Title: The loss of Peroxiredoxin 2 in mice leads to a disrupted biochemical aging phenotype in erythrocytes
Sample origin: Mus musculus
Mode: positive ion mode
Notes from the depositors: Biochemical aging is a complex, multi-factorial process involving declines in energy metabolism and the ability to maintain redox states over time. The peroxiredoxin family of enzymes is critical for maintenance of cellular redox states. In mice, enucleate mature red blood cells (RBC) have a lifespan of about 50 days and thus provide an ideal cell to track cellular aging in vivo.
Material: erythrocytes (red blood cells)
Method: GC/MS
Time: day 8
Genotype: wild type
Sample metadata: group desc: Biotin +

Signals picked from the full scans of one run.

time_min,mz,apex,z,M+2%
5.85,206.3,7.6e4,-,-
5.88,66.1,7.9e4,-,-
5.93,192.1,6.9e4,-,-
5.93,131.3,7.6e4,-,-
5.94,189.2,1.1e5,-,-
5.94,171.1,6.6e4,-,-
5.94,120.0,8.5e4,-,-
5.97,76.8,1.8e5,-,-
5.97,98.4,1.1e5,-,-
5.97,97.9,6.5e4,-,-
5.97,115.8,6.4e4,-,-
5.97,188.3,1.5e5,-,-
5.98,72.0,1.9e5,-,-
5.98,59.2,1.9e5,-,-
5.98,130.1,2.4e5,-,-
5.98,131.1,1.8e5,-,-
5.98,187.7,1.5e5,-,-
5.98,99.1,1.3e5,-,-
5.98,100.1,1.0e5,-,-
5.98,58.1,1.0e5,-,-
5.98,133.1,1.0e5,-,-
5.98,71.1,9.6e4,-,-
5.98,57.0,8.6e4,-,-
5.98,132.1,8.0e4,-,-
5.98,87.1,7.9e4,1,-
5.98,78.0,6.1e4,-,-
5.99,66.1,2.5e5,-,-
5.99,170.3,9.5e4,-,-
5.99,79.1,7.6e4,-,-
5.99,51.1,6.0e4,-,-
5.99,208.0,8.8e4,-,-
5.99,70.0,6.7e4,-,-
6.00,52.3,7.4e4,-,-
6.00,282.2,6.0e4,-,-
6.01,56.2,6.9e4,-,-
6.01,112.4,6.9e4,-,-
6.02,187.9,6.3e4,-,-
6.03,102.9,6.1e4,-,-
6.03,86.0,6.0e4,-,-
6.04,206.3,1.3e5,-,-
6.04,163.2,9.2e4,1,-
6.04,70.1,7.9e4,-,-
6.04,179.1,6.4e4,-,-
6.04,105.1,6.5e4,-,-
6.05,135.2,8.0e4,-,-
6.05,59.1,9.3e4,-,-
6.06,188.3,7.9e4,-,-
6.07,146.2,9.1e4,-,-
6.08,148.1,1.0e5,-,-
6.09,191.8,7.2e4,-,-
6.10,206.6,1.5e5,-,-
6.10,67.1,8.7e4,-,-
6.13,76.3,8.9e4,-,-
6.14,216.1,1.1e5,-,-
6.14,70.1,9.4e4,-,-
6.14,99.3,8.2e4,-,-
6.14,71.2,7.9e4,-,-
6.15,146.8,2.1e5,-,-
6.15,115.2,9.6e4,-,-
6.15,55.1,8.6e4,-,-
6.15,143.2,8.0e4,-,-
6.15,127.9,1.0e5,-,-
6.19,310.4,1.7e5,-,-
6.19,201.7,8.2e4,-,-
6.19,84.0,7.5e4,-,-
6.19,186.6,6.7e4,-,-
6.19,289.6,6.6e4,-,-
6.19,167.8,6.0e4,-,-
6.20,180.0,2.4e5,-,-
6.20,223.2,2.3e5,-,-
6.20,292.5,2.3e5,-,-
6.20,145.1,2.2e5,-,-
6.20,197.1,2.1e5,1,24
6.20,178.0,2.0e5,-,-
6.20,56.2,2.0e5,-,-
6.20,308.6,1.8e5,-,-
6.20,287.8,1.8e5,-,-
6.20,309.5,1.8e5,-,-
6.20,287.0,1.8e5,-,-
6.20,130.1,1.6e5,-,-
6.20,161.1,1.4e5,-,-
6.20,166.2,1.3e5,-,-
6.20,63.1,1.3e5,-,-
6.20,288.6,1.1e5,-,-
6.20,220.0,1.1e5,-,-
6.20,176.1,1.0e5,-,-
6.20,203.2,1.0e5,-,-
6.20,62.1,1.0e5,-,-
6.20,202.5,1.0e5,-,-
6.20,279.0,9.9e4,-,-
6.20,305.6,9.6e4,-,-
6.20,175.5,8.4e4,-,-
6.20,304.8,8.3e4,-,-
6.20,97.0,7.8e4,-,-
6.20,51.3,7.4e4,-,-
6.20,238.2,7.4e4,-,-
6.20,307.4,7.1e4,-,-
6.20,185.1,6.9e4,-,-
6.20,109.0,6.3e4,-,-
6.20,79.1,2.1e5,-,-
6.20,268.1,2.0e5,-,-
6.20,87.0,2.0e5,-,-
6.20,150.0,1.9e5,-,-
6.20,66.1,1.6e5,-,-
6.20,85.1,1.6e5,-,-
6.20,290.4,1.5e5,-,-
6.20,291.0,1.4e5,-,-
6.20,144.6,1.4e5,-,-
6.20,106.1,1.4e5,-,-
6.20,187.4,1.4e5,-,-
6.20,255.1,1.3e5,-,-
6.20,113.2,1.2e5,-,-
6.20,318.2,1.2e5,-,-
6.20,254.2,1.2e5,-,-
6.20,52.1,1.1e5,-,-
6.20,164.1,1.0e5,-,-
6.20,128.4,9.4e4,-,-
6.20,96.2,9.2e4,-,-
6.20,239.1,8.5e4,-,-
6.20,228.7,7.6e4,-,-
6.20,307.9,7.6e4,-,-
6.20,53.1,7.3e4,-,-
6.20,112.3,6.9e4,-,-
6.20,88.1,6.8e4,-,-
6.20,256.2,6.1e4,-,-
6.20,219.2,6.0e4,-,-
6.21,107.0,2.2e5,-,-
6.21,100.1,1.1e5,-,-
6.21,175.1,1.1e5,-,-
6.21,101.1,1.0e5,-,-
6.21,289.1,1.0e5,-,-
6.21,129.2,9.8e4,-,-
6.21,86.2,8.9e4,-,-
6.21,143.1,7.1e4,-,-
6.21,158.2,8.3e4,-,-
6.21,218.2,8.1e4,-,-
6.23,69.1,2.3e5,-,-
6.23,128.1,1.2e5,-,-
6.23,98.2,6.2e4,-,-
6.23,126.9,1.9e5,-,-
6.23,144.1,9.1e4,-,-
6.23,54.2,6.2e4,-,-
6.24,160.2,1.9e5,-,-
6.24,100.1,1.3e5,-,-
6.24,74.2,1.0e5,-,-
6.24,113.9,6.8e4,-,-
6.24,85.2,6.5e4,-,-
6.24,114.6,6.6e4,-,-
6.25,147.9,6.0e4,-,-
6.26,267.1,7.7e4,-,-
6.31,75.5,6.6e4,-,-
6.32,191.2,9.9e4,-,-
6.32,193.1,7.3e4,-,-
6.33,192.1,8.8e4,-,-
6.33,188.3,8.0e4,-,-
6.33,114.2,7.9e4,-,-
6.33,189.2,1.5e5,-,-
6.33,149.1,9.4e4,-,-
6.33,58.2,8.7e4,-,-
6.33,263.3,6.1e4,-,-
6.33,133.0,9.5e4,-,-
6.33,66.0,9.1e4,-,-
6.33,221.2,6.3e4,-,-
6.34,209.1,9.6e4,-,-
6.35,117.1,6.0e4,-,-
6.36,169.2,1.1e5,-,-
6.37,206.6,1.4e5,-,-
6.37,57.1,6.3e4,-,-
6.41,70.1,6.0e4,-,-
6.41,267.2,7.9e4,-,-
6.42,77.1,2.1e5,-,-
6.42,151.1,1.2e5,-,-
6.42,266.2,1.1e5,-,-
6.42,315.2,8.9e4,-,-
6.42,192.2,8.2e4,-,-
6.42,58.3,7.7e4,-,-
6.42,155.2,6.2e4,-,-
6.42,208.1,1.2e5,-,-
6.42,174.2,7.3e4,1,-
6.42,209.3,6.5e4,-,-
6.43,146.6,2.0e5,-,-
6.43,59.1,8.2e4,-,-
6.43,140.4,7.9e4,-,-
6.44,143.2,2.1e5,-,-
6.44,144.2,6.4e4,-,-
6.46,223.8,2.0e5,-,-
6.46,111.3,1.7e5,-,-
6.46,221.2,6.0e4,-,-
6.46,224.3,2.3e5,1,-
6.46,98.1,2.0e5,-,-
6.46,69.0,1.8e5,-,-
6.46,96.2,1.3e5,-,-
6.46,223.3,1.1e5,-,-
6.46,95.9,1.1e5,-,-
6.46,58.1,1.1e5,-,-
6.46,55.2,1.0e5,-,-
6.46,209.1,1.0e5,1,20
6.46,70.1,9.7e4,-,-
6.46,57.2,8.5e4,-,-
6.46,54.2,7.5e4,-,-
6.46,67.1,7.0e4,-,-
6.46,84.2,6.7e4,-,-
6.46,131.2,6.5e4,-,-
6.46,71.2,6.0e4,-,-
6.46,148.1,1.2e5,-,-
6.46,83.9,8.5e4,-,-
6.46,97.1,7.2e4,-,-
6.46,195.2,7.1e4,-,-
6.46,82.1,6.9e4,-,-
6.47,341.0,1.9e5,-,-
6.47,342.1,1.2e5,1,-
6.47,325.2,6.1e4,-,-
6.47,206.0,6.1e4,-,-
6.47,429.0,6.1e4,-,-
6.47,429.3,6.9e4,1,-
6.49,191.1,1.1e5,-,-
6.50,131.1,6.1e4,-,-
6.51,174.2,1.2e5,-,-
6.52,132.8,6.4e4,-,-
6.53,170.1,6.1e4,-,-
6.54,56.1,6.8e4,-,-
6.54,282.1,2.5e5,1,-
6.54,77.1,2.1e5,-,-
6.54,125.0,8.6e4,-,-
6.54,140.0,6.4e4,-,-
6.54,98.1,6.3e4,-,-
6.55,267.0,9.0e4,-,-
6.55,54.2,7.7e4,-,-
6.55,191.2,7.7e4,-,-
6.55,97.1,7.2e4,-,-
6.55,125.3,6.5e4,-,-
6.55,56.4,6.9e4,-,-
6.55,70.2,6.3e4,-,-
6.56,72.3,1.8e5,-,-
6.56,133.1,6.7e4,-,-
6.57,66.1,7.2e4,-,-
6.58,206.6,1.2e5,-,-
6.58,76.3,1.1e5,-,-
6.58,131.0,6.6e4,-,-
6.58,190.9,1.1e5,-,-
6.59,281.1,1.5e5,-,-
6.59,74.0,1.3e5,-,-
6.59,299.2,7.5e4,-,-
6.59,133.0,7.2e4,-,-
6.59,282.2,6.1e4,-,-
6.61,149.1,8.0e4,-,-
6.64,146.4,1.1e5,-,-
6.66,466.1,1.1e5,1,-
6.66,65.8,6.0e4,-,-
6.66,145.7,6.0e4,-,-
6.68,133.1,7.4e4,-,-
6.68,205.9,6.2e4,-,-
6.68,206.4,9.1e4,-,-
6.70,56.1,6.2e4,-,-
6.75,120.1,6.9e4,-,-
6.75,146.0,7.1e4,-,-
6.75,297.1,6.6e4,-,-
6.75,117.0,6.0e4,-,-
6.76,281.2,2.6e5,-,-
6.76,191.1,1.9e5,-,-
6.76,296.2,1.8e5,-,-
6.76,279.2,1.7e5,-,-
6.76,410.3,1.6e5,-,-
6.76,211.1,1.3e5,-,-
6.76,225.1,1.2e5,-,-
6.76,99.9,9.6e4,-,-
6.76,133.1,8.8e4,-,-
6.76,149.2,7.8e4,-,-
6.76,221.2,1.4e5,1,-
6.76,151.1,1.3e5,-,-
6.76,193.1,1.2e5,-,-
6.76,205.3,1.1e5,-,-
6.76,69.0,1.1e5,-,-
6.76,322.1,9.5e4,1,-
6.76,229.1,8.4e4,-,-
6.76,59.1,8.4e4,-,-
6.76,71.3,8.1e4,-,-
6.76,70.1,7.1e4,-,-
6.76,294.2,6.7e4,-,-
6.76,300.1,6.4e4,-,-
6.76,248.2,6.1e4,-,-
6.77,249.1,6.5e4,-,-
6.77,206.4,2.4e5,-,-
6.77,192.2,8.6e4,-,-
6.78,298.6,9.6e4,-,-
6.78,282.2,8.6e4,-,-
6.78,204.8,7.4e4,-,-
6.78,77.1,1.9e5,-,-
6.78,295.3,1.8e5,-,-
6.78,168.1,1.4e5,-,-
6.78,283.1,1.2e5,1,-
6.78,75.0,2.5e5,-,-
6.78,72.1,2.3e5,-,-
6.78,205.8,1.6e5,-,-
6.78,100.2,1.3e5,-,-
6.78,298.1,9.5e4,-,-
6.78,76.1,8.9e4,-,-
6.79,70.0,9.1e4,-,-
6.79,186.2,8.2e4,-,-
6.79,115.8,7.1e4,-,-
6.79,267.1,6.4e4,-,-
6.79,144.2,8.2e4,-,-
6.81,193.1,8.2e4,-,-
6.81,156.0,6.9e4,-,-
6.83,188.1,6.6e4,-,-
6.83,86.1,1.5e5,-,-
6.83,221.2,6.2e4,-,-
6.88,281.1,1.2e5,-,-
6.88,267.0,7.2e4,1,24
6.88,221.2,9.0e4,-,-
6.88,144.3,6.1e4,-,-
6.90,68.7,7.0e4,-,-
6.90,205.3,9.2e4,-,-
6.91,133.4,7.6e4,-,-
6.91,100.1,2.3e5,-,-
6.91,217.3,2.1e5,-,-
6.91,116.0,1.3e5,-,-
6.91,278.3,1.2e5,-,-
6.91,216.0,1.2e5,-,-
6.91,149.1,7.8e4,-,-
6.92,72.2,2.6e5,-,-
6.92,146.3,2.3e5,-,-
6.92,188.1,2.2e5,1,-
6.92,202.9,1.8e5,-,-
6.92,188.5,1.7e5,1,-
6.92,148.1,1.6e5,-,-
6.92,59.1,1.1e5,-,-
6.92,203.3,1.1e5,-,-
6.92,117.1,9.8e4,-,-
6.92,209.1,9.1e4,-,-
6.92,216.6,8.3e4,-,-
6.92,131.1,8.2e4,-,-
6.92,202.1,8.1e4,-,-
6.92,132.2,7.0e4,-,-
6.92,99.1,6.0e4,-,-
6.92,103.1,6.0e4,-,-
6.92,256.1,2.4e5,-,-
6.92,133.1,1.5e5,-,-
6.92,255.2,1.1e5,-,-
6.92,257.2,9.7e4,-,-
6.92,71.0,9.3e4,-,-
6.92,58.3,9.1e4,-,-
6.92,70.1,7.3e4,-,-
6.92,101.2,7.1e4,-,-
6.92,201.4,6.5e4,-,-
6.92,191.3,6.0e4,-,-
6.92,112.9,1.2e5,-,-
6.92,240.2,1.1e5,-,-
6.92,66.0,8.4e4,-,-
6.92,182.1,6.1e4,-,-
6.95,131.0,6.6e4,-,-
6.96,192.3,8.0e4,-,-
6.97,221.1,1.4e5,-,-
7.00,73.9,6.0e4,-,-
7.01,146.6,9.9e4,-,-
7.03,146.6,1.3e5,-,-
7.04,115.1,6.6e4,-,-
7.04,58.2,1.3e5,-,-
7.04,116.9,1.1e5,-,-
7.04,98.1,7.9e4,-,-
7.05,172.2,1.4e5,1,12
7.05,100.2,1.1e5,-,-
7.05,126.2,1.1e5,-,-
7.05,74.1,9.0e4,-,-
7.05,209.0,8.7e4,1,-
7.05,148.8,6.2e4,-,-
7.07,66.1,6.4e4,-,-
7.08,281.2,1.5e5,-,-
7.08,155.1,8.9e4,-,-
7.08,206.7,2.0e5,-,-
7.08,69.1,1.3e5,-,-
7.08,99.1,1.0e5,-,-
7.09,74.4,1.1e5,-,-
7.09,263.3,6.6e4,-,-
7.10,221.1,9.2e4,-,-
7.10,111.2,7.4e4,-,-
7.10,96.1,2.6e5,-,-
7.10,77.0,2.2e5,-,-
7.10,56.1,1.5e5,-,-
7.10,82.2,7.8e4,-,-
7.10,120.0,6.5e4,-,-
7.10,280.7,6.4e4,-,-
7.10,78.0,6.4e4,-,-
7.10,66.3,6.3e4,-,-
7.11,68.1,7.3e4,-,-
7.11,296.1,6.6e4,1,-
7.11,191.1,1.2e5,-,-
7.11,220.2,9.8e4,-,-
7.11,206.4,8.8e4,-,-
7.12,219.3,2.1e5,-,-
7.12,117.2,1.5e5,-,-
7.12,101.1,1.0e5,-,-
7.12,116.3,8.9e4,-,-
7.12,100.1,7.0e4,-,-
7.12,292.2,1.0e5,-,-
7.12,57.1,8.7e4,-,-
7.12,202.3,7.3e4,-,-
7.12,128.3,6.4e4,-,-
7.13,72.1,2.0e5,-,-
7.13,117.0,1.5e5,-,-
